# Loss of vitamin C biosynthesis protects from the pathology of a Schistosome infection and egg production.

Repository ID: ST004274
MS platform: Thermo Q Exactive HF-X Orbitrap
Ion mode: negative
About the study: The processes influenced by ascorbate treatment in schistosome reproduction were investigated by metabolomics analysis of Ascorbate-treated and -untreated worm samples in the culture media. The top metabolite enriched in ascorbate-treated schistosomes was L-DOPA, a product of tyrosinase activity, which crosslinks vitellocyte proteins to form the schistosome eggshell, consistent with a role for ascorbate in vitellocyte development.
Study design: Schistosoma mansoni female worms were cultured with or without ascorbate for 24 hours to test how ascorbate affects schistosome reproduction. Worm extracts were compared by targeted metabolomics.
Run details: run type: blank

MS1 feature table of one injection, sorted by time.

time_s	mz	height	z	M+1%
395	225.435	9.0e4	-	-
395	217.062	6.3e4	-	-
395	178.978	5.8e4	-	-
397	240.970	5.7e5	1	8
397	174.992	5.0e5	-	-
397	192.959	1.5e5	-	-
397	121.039	1.0e5	-	-
397	159.103	9.5e4	-	-
397	220.996	9.2e4	-	-
397	359.015	9.0e4	-	-
397	305.023	7.7e4	-	-
397	320.997	6.1e4	-	-
397	238.990	6.0e4	-	-
397	298.247	5.6e4	-	-
397	283.274	5.5e4	-	-
397	463.011	5.4e4	-	-
397	274.962	5.1e4	-	-
397	374.992	4.7e4	-	-
398	299.007	2.4e5	-	-
398	244.965	2.3e5	-	-
398	238.994	1.3e5	-	-
398	283.176	9.4e4	-	-
398	416.973	7.1e4	-	-
398	159.015	6.0e4	-	-
398	180.060	5.1e4	-	-
399	202.026	4.9e5	1	18
399	234.976	2.0e5	-	-
399	218.033	1.6e5	-	-
399	138.988	1.2e5	-	-
399	163.040	9.3e4	-	-
399	365.032	8.6e4	-	-
399	236.971	6.9e4	-	-
399	270.216	6.1e4	-	-
399	254.949	5.6e4	-	-
399	215.093	4.9e4	-	-
399	194.956	4.9e4	-	-
400	181.070	3.5e5	-	-
400	322.079	6.3e4	-	-
400	180.022	6.2e4	-	-
400	344.073	5.6e4	-	-
400	239.202	5.1e4	-	-
400	201.078	4.9e4	-	-
400	231.979	4.8e4	-	-
401	262.070	3.4e5	-	-
401	315.931	2.6e5	-	-
401	238.025	1.6e5	-	-
401	202.049	1.6e5	-	-
401	317.928	1.4e5	-	-
401	155.037	8.0e4	-	-
401	284.052	7.0e4	-	-
401	146.046	5.4e4	-	-
401	149.945	4.8e4	-	-
402	157.037	5.2e5	-	-
402	313.934	2.2e5	-	-
402	242.052	1.5e5	-	-
402	141.013	1.2e5	-	-
402	218.023	9.5e4	-	-
402	300.026	6.9e4	-	-
402	319.926	6.0e4	-	-
402	114.031	6.0e4	-	-
402	228.994	5.3e4	-	-
402	276.054	5.1e4	-	-
402	150.020	4.8e4	-	-
403	278.044	9.4e4	-	-
403	94.995	6.7e4	-	-
403	293.176	6.0e4	-	-
403	253.999	5.4e4	-	-
405	189.041	5.7e4	-	-
405	382.029	5.3e4	-	-
405	199.849	4.9e4	-	-
406	255.241	1.1e5	-	-
406	185.057	7.7e4	-	-
406	360.990	6.1e4	-	-
406	158.040	4.9e4	-	-
407	215.067	3.6e5	-	-
407	127.897	1.3e5	-	-
407	136.863	9.6e4	-	-
407	156.954	5.4e4	-	-
407	115.015	5.2e4	-	-
408	94.981	1.5e6	-	-
408	254.885	5.5e4	-	-
408	197.155	5.1e4	-	-
408	194.989	4.9e4	-	-
409	181.072	1.3e6	-	-
409	180.088	9.7e5	-	-
409	146.966	1.5e5	-	-
409	195.855	1.2e5	-	-
409	228.205	6.6e4	-	-
409	233.924	6.4e4	-	-
409	292.892	5.4e4	-	-
409	121.944	5.2e4	-	-
410	130.957	3.1e5	-	-
410	119.947	1.6e5	-	-
410	197.852	1.6e5	-	-
410	239.044	1.4e5	-	-
410	174.955	1.3e5	-	-
410	203.067	1.1e5	-	-
410	145.062	9.4e4	-	-
410	116.928	9.0e4	-	-
410	143.991	6.5e4	-	-
410	246.110	6.5e4	-	-
412	173.957	2.4e5	-	-
412	262.955	1.6e5	-	-
412	246.981	1.2e5	-	-
412	220.945	1.0e5	-	-
412	145.087	1.0e5	-	-
412	238.911	8.7e4	-	-
412	156.043	8.6e4	-	-
412	236.919	5.2e4	-	-
412	218.986	4.8e4	-	-
412	242.221	4.7e4	-	-
413	154.947	6.3e5	-	-
413	232.979	3.4e5	-	-
413	121.032	3.3e5	-	-
413	254.961	1.4e5	-	-
413	216.099	9.9e4	-	-
413	263.013	8.4e4	-	-
413	360.932	7.3e4	-	-
413	110.899	7.1e4	-	-
413	244.068	6.6e4	-	-
413	330.902	5.2e4	-	-
413	224.093	5.2e4	-	-
414	217.048	1.7e6	1	6
414	181.072	1.7e6	1	6
414	210.932	8.4e5	-	-
414	232.925	4.4e5	-	-
414	286.912	3.2e5	-	-
414	235.954	2.1e5	-	-
414	288.909	1.5e5	-	-
414	283.257	1.1e5	-	-
414	194.906	1.0e5	-	-
414	283.352	8.2e4	-	-
414	165.058	8.1e4	-	-
414	328.985	6.3e4	-	-
414	198.976	4.8e4	-	-
415	283.255	1.1e5	-	-
415	344.958	9.1e4	-	-
415	155.947	7.2e4	-	-
415	245.043	6.9e4	-	-
415	124.007	5.6e4	-	-
416	171.834	4.8e5	-	-
416	205.083	1.9e5	-	-
416	170.829	8.6e4	-	-
416	165.014	8.3e4	-	-
416	211.931	8.1e4	-	-
416	167.071	5.3e4	-	-
416	297.153	4.8e4	-	-
417	175.072	1.9e5	-	-
417	136.863	1.1e5	-	-
417	255.159	1.0e5	-	-
417	96.977	8.0e4	-	-
417	283.192	7.2e4	-	-
417	228.099	6.5e4	-	-
417	241.145	5.6e4	-	-
417	179.013	5.5e4	-	-
417	204.971	5.1e4	-	-
417	150.002	4.8e4	-	-
417	123.020	4.8e4	-	-
418	147.947	1.0e5	-	-
418	255.241	9.5e4	-	-
418	270.935	8.0e4	-	-
418	279.099	7.1e4	-	-
418	233.155	6.2e4	-	-
418	149.024	5.8e4	-	-
418	163.051	5.1e4	-	-
420	187.061	7.3e4	-	-
420	168.877	6.2e4	-	-
420	212.929	5.8e4	-	-
421	101.025	6.1e5	-	-
421	215.027	2.3e5	-	-
421	165.040	1.4e5	-	-
421	253.915	1.0e5	-	-
421	251.918	9.3e4	-	-
421	192.088	7.3e4	-	-
421	154.087	6.1e4	-	-
421	172.098	5.1e4	-	-
422	135.945	1.9e5	-	-
422	232.094	1.1e5	-	-
422	241.181	6.8e4	-	-
422	352.105	5.2e4	-	-
422	144.045	5.1e4	-	-
423	165.021	4.9e5	-	-
423	255.237	4.6e5	-	-
423	214.973	3.6e5	-	-
423	170.837	7.9e4	-	-
423	155.006	7.7e4	-	-
423	94.982	7.6e4	-	-
423	282.252	7.0e4	-	-
423	155.039	6.2e4	-	-
424	164.039	2.8e5	-	-
424	200.054	1.2e5	-	-
424	239.202	5.3e4	-	-
425	242.052	6.2e5	1	9
425	171.834	3.5e5	-	-
425	307.084	1.5e5	-	-
425	336.899	8.8e4	-	-
425	119.054	5.5e4	-	-
425	247.063	5.3e4	-	-
426	127.076	6.6e5	-	-
426	105.019	2.1e5	-	-
426	217.024	1.6e5	-	-
426	112.016	7.7e4	-	-
426	141.021	6.0e4	-	-
426	239.140	5.7e4	-	-
426	227.104	5.5e4	-	-
426	205.053	5.2e4	-	-
428	137.987	8.8e5	-	-
428	217.089	1.4e5	-	-
428	207.051	9.1e4	-	-
428	77.040	6.5e4	-	-
428	155.007	5.6e4	-	-
428	293.176	5.2e4	-	-
429	176.826	4.6e5	-	-
429	156.998	3.4e5	-	-
429	283.030	3.3e5	-	-
429	167.023	2.2e5	-	-
430	214.976	3.8e5	-	-
430	173.831	3.4e5	-	-
430	215.028	3.3e5	-	-
430	154.967	1.2e5	-	-
430	337.055	1.1e5	-	-
430	288.909	7.0e4	-	-
430	215.012	6.4e4	-	-
430	176.829	6.1e4	-	-
431	171.834	3.6e5	-	-
431	245.114	3.5e5	1	16
431	259.130	2.8e5	-	-
431	154.966	2.0e5	-	-
431	216.970	1.3e5	-	-
431	184.062	1.0e5	-	-
431	170.792	9.2e4	-	-
431	127.040	8.2e4	-	-
431	332.147	7.8e4	-	-
431	161.057	7.5e4	-	-
431	153.017	7.2e4	-	-
432	96.960	5.9e5	-	-
432	136.991	2.4e5	-	-
432	211.931	8.0e4	-	-
432	198.976	6.1e4	-	-
433	116.972	1.3e6	-	-
433	112.986	8.9e5	-	-
433	347.003	6.1e5	-	-
433	244.986	5.9e5	-	-
433	154.026	5.0e5	-	-
433	288.998	4.1e5	-	-
433	223.020	3.9e5	-	-
433	200.986	3.0e5	-	-
433	165.015	2.9e5	-	-
433	79.957	2.9e5	-	-
433	154.015	2.8e5	-	-
433	119.947	2.6e5	-	-
433	122.976	2.6e5	-	-
433	180.034	2.5e5	-	-
433	137.036	2.5e5	-	-
433	115.004	2.4e5	-	-
433	167.837	2.3e5	-	-
433	348.999	2.3e5	-	-
433	139.007	2.2e5	-	-
433	169.834	2.1e5	-	-
433	139.999	2.0e5	-	-
433	166.015	2.0e5	-	-
433	138.020	2.0e5	-	-
433	139.015	1.9e5	-	-
433	153.031	1.9e5	-	-
433	136.863	1.8e5	-	-
433	96.977	1.7e5	-	-
433	194.989	1.4e5	-	-
433	94.998	1.4e5	-	-
433	176.093	1.4e5	-	-
433	120.996	1.3e5	-	-
433	106.981	1.3e5	-	-
433	164.035	1.2e5	-	-
433	110.036	1.2e5	-	-
433	140.035	1.1e5	-	-
433	95.980	9.6e4	-	-
433	167.058	7.4e4	-	-
433	152.035	6.2e4	-	-
435	162.839	1.4e6	-	-
435	160.842	1.2e6	-	-
435	172.832	6.4e5	-	-
435	197.808	4.8e5	-	-
435	164.836	3.8e5	-	-
435	118.969	3.4e5	-	-
435	209.934	2.6e5	-	-
435	280.983	2.5e5	-	-
435	95.025	2.2e5	-	-
435	130.051	2.1e5	-	-
435	298.943	1.6e5	-	-
435	132.954	1.5e5	-	-
435	344.979	1.5e5	-	-
435	279.233	1.3e5	-	-
435	118.992	1.0e5	-	-
435	298.886	9.9e4	-	-
435	330.919	7.7e4	-	-
435	293.010	7.6e4	-	-
435	84.991	6.9e4	-	-
435	280.979	5.8e4	-	-
436	165.040	4.2e5	-	-
436	187.098	3.7e5	-	-
436	119.059	1.8e5	-	-
436	155.038	1.5e5	-	-
436	283.255	1.1e5	-	-
436	77.040	1.0e5	-	-
436	283.353	8.1e4	-	-
436	187.061	7.6e4	-	-
436	320.997	7.3e4	-	-
436	134.036	6.8e4	-	-
436	119.038	6.7e4	-	-
436	161.842	6.3e4	-	-
437	165.022	4.5e5	-	-
437	76.970	2.5e5	-	-
437	179.014	1.2e5	-	-
437	217.024	1.2e5	-	-
437	131.071	1.1e5	-	-
437	99.045	8.3e4	-	-
437	290.088	8.2e4	-	-
437	130.061	7.0e4	-	-
437	215.056	5.9e4	-	-
438	135.030	8.6e5	-	-
438	234.976	4.4e5	-	-
438	99.006	4.0e5	-	-
438	158.989	3.0e5	-	-
438	170.997	2.5e5	-	-
438	236.971	1.2e5	-	-
438	127.001	1.1e5	-	-
438	158.970	9.0e4	-	-
438	123.056	9.0e4	-	-
438	227.165	7.6e4	-	-
438	101.026	6.9e4	-	-
438	144.045	6.5e4	-	-
439	214.974	3.7e5	-	-
439	140.985	1.7e5	-	-
439	125.024	1.6e5	-	-
439	321.080	1.1e5	-	-
439	215.042	1.1e5	-	-
439	217.040	8.5e4	-	-
439	250.145	6.3e4	-	-
440	200.054	1.9e5	-	-
440	361.007	1.4e5	-	-
440	217.024	1.4e5	-	-
440	216.970	1.2e5	-	-
440	251.918	1.1e5	-	-
440	278.929	8.7e4	-	-
440	112.052	8.7e4	-	-
440	242.080	6.1e4	-	-
440	215.014	5.4e4	-	-
441	298.114	3.1e5	-	-
441	176.010	2.1e5	-	-
441	221.067	2.0e5	-	-
441	227.065	2.0e5	-	-
441	253.915	1.5e5	-	-
441	112.017	1.2e5	-	-
441	573.115	1.2e5	-	-
441	215.051	1.0e5	-	-
441	178.007	9.5e4	-	-
441	87.010	8.8e4	-	-
441	282.034	8.8e4	-	-
441	217.091	7.7e4	-	-
441	172.106	7.2e4	-	-
441	141.021	7.0e4	-	-
441	139.004	6.1e4	-	-
441	158.127	5.5e4	-	-
443	325.125	2.6e5	-	-
443	95.014	1.5e5	-	-
443	72.009	1.2e5	-	-
443	360.011	7.1e4	-	-
443	177.040	7.1e4	-	-
444	101.024	1.2e6	1	4
444	165.058	9.2e5	-	-
444	366.109	6.9e5	1	11
444	167.021	5.5e5	1	12
444	85.029	3.8e5	-	-
444	215.093	2.9e5	-	-
444	215.029	2.8e5	-	-
444	316.117	1.1e5	-	-
444	83.014	8.5e4	-	-
444	215.042	7.9e4	-	-
444	164.462	7.9e4	-	-
444	178.072	7.7e4	-	-
444	205.053	7.5e4	-	-
445	71.014	1.3e6	-	-
445	161.046	1.2e6	1	8
445	143.035	7.8e5	1	8
445	237.092	5.4e5	-	-
445	131.035	3.1e5	-	-
445	89.026	2.1e5	-	-
445	79.957	1.7e5	-	-
445	300.492	9.4e4	-	-
445	191.056	9.1e4	-	-
445	153.017	8.8e4	-	-
445	297.153	7.3e4	-	-
445	145.094	7.2e4	-	-
445	77.886	5.2e4	-	-
445	241.181	5.1e4	-	-
446	96.960	9.4e5	-	-
446	144.992	5.4e5	-	-
446	234.976	3.5e5	-	-
446	231.978	2.9e5	-	-
446	72.993	2.7e5	-	-
446	149.045	2.1e5	-	-
